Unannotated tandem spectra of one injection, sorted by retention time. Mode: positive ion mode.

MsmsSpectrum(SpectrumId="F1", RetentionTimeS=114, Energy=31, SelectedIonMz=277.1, ms2={147.1: 999, 259.0: 312})

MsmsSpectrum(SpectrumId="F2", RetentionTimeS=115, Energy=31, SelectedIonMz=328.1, ms2={310.1: 999})

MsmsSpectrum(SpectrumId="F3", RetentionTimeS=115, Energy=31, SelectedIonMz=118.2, ms2={72.1: 999})

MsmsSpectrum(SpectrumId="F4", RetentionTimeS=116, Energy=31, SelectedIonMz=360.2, ms2={180.1: 44, 198.1: 999})

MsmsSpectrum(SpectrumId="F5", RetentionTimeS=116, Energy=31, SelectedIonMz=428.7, ms2={347.7: 999})

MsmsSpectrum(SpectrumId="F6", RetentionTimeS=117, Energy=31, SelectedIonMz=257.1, ms2={123.1: 128, 143.1: 41, 164.8: 58, 193.2: 499, 210.3: 63, 223.7: 999, 238.3: 227, 239.1: 56})

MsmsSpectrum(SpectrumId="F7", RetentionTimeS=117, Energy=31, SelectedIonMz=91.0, ms2={59.1: 43, 61.3: 91, 62.2: 343, 72.1: 999, 73.2: 207, 74.3: 58})

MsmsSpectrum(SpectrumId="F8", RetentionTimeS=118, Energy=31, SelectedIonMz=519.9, ms2={196.1: 999, 358.0: 268})

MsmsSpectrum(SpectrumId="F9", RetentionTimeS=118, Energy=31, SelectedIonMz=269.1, ms2={206.1: 147, 223.1: 287, 252.0: 999, 253.1: 45})

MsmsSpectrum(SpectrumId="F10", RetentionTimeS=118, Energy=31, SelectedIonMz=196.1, ms2={89.1: 66, 121.1: 798, 133.1: 79, 140.1: 54, 164.0: 326, 168.1: 999, 169.2: 82, 177.1: 49, 181.1: 130, 196.2: 59})

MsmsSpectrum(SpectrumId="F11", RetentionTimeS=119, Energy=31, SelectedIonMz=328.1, ms2={310.1: 999})

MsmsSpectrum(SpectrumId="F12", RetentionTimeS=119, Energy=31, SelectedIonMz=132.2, ms2={86.1: 999})

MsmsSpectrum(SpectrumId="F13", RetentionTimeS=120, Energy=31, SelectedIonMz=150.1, ms2={121.0: 200, 123.2: 80, 131.0: 50, 132.9: 999})

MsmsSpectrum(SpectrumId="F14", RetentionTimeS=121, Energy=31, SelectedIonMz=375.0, ms2={340.1: 684, 357.2: 234, 358.0: 999})

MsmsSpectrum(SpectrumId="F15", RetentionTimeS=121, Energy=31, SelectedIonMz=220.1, ms2={90.1: 394, 116.1: 41, 174.1: 42, 184.1: 257, 202.1: 999})

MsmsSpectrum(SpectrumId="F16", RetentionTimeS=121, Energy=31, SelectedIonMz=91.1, ms2={59.1: 73, 61.2: 74, 72.2: 999, 91.1: 103})

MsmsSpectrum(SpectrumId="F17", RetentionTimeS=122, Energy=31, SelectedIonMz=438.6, ms2={196.1: 213, 209.1: 277, 223.1: 235, 266.2: 323, 276.1: 571, 280.2: 155, 284.1: 159, 308.3: 276, 309.0: 203, 353.2: 161, 362.9: 328, 368.6: 202, 373.4: 142, 378.3: 154, 379.1: 509, 392.1: 268, 394.6: 273, 395.5: 290, 400.5: 206, 406.0: 276, 410.1: 222, 420.1: 965, 421.0: 999, 422.1: 137, 424.9: 143, 426.8: 333, 427.9: 165, 429.0: 418})

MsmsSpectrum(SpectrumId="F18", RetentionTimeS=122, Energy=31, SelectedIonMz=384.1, ms2={252.1: 999, 253.1: 42})

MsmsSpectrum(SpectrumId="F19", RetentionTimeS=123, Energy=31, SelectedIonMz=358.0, ms2={196.1: 999, 340.2: 67})

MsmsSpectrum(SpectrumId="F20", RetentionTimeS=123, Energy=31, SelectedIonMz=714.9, ms2={356.2: 76, 357.9: 999, 474.2: 49, 520.1: 67, 535.4: 43, 665.2: 66, 665.9: 58, 693.3: 69, 695.3: 75, 697.4: 88, 700.2: 43, 702.7: 42, 704.3: 46})

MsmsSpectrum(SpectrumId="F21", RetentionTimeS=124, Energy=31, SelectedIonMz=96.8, ms2={55.1: 313, 67.0: 83, 69.2: 887, 79.1: 999, 97.2: 84})

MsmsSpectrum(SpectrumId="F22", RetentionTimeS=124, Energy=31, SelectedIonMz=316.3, ms2={176.1: 119, 216.1: 999, 217.2: 76, 260.1: 42})

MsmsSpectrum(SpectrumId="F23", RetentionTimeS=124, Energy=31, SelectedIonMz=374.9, ms2={316.1: 73, 340.2: 641, 356.1: 162, 357.2: 413, 358.1: 999})

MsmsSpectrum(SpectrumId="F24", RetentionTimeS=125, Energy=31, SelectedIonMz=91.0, ms2={59.1: 76, 61.9: 160, 72.1: 999, 73.0: 170})

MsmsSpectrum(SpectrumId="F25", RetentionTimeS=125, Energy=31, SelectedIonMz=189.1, ms2={132.1: 200, 143.1: 999, 171.0: 568})

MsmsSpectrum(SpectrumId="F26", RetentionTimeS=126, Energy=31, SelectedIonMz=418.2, ms2={223.1: 44, 355.3: 42, 384.4: 168, 387.9: 86, 393.7: 42, 397.6: 55, 400.1: 999, 401.1: 52, 407.0: 235})

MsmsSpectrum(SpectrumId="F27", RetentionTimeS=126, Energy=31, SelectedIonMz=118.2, ms2={72.1: 999})

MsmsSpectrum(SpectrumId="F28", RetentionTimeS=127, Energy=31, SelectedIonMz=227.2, ms2={100.1: 54, 209.2: 999})

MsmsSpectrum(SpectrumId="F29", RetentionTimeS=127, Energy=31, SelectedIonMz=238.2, ms2={207.1: 84, 214.2: 101, 215.2: 999, 223.2: 115, 224.1: 309, 225.1: 87, 226.0: 134, 228.8: 59, 229.6: 875, 231.0: 88})

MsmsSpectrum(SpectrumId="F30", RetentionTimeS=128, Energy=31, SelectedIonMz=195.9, ms2={70.1: 62, 121.1: 41, 137.1: 454, 154.1: 999, 163.9: 576, 178.1: 53, 179.1: 66})

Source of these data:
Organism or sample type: Rattus norvegicus
Instrument: Thermo Q Exactive Orbitrap
Method: positive mode, reversed phase C18-PFP
Material: brain tissue
This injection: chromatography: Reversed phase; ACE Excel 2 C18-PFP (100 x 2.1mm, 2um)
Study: Cocaine administration and withdrawal
Repository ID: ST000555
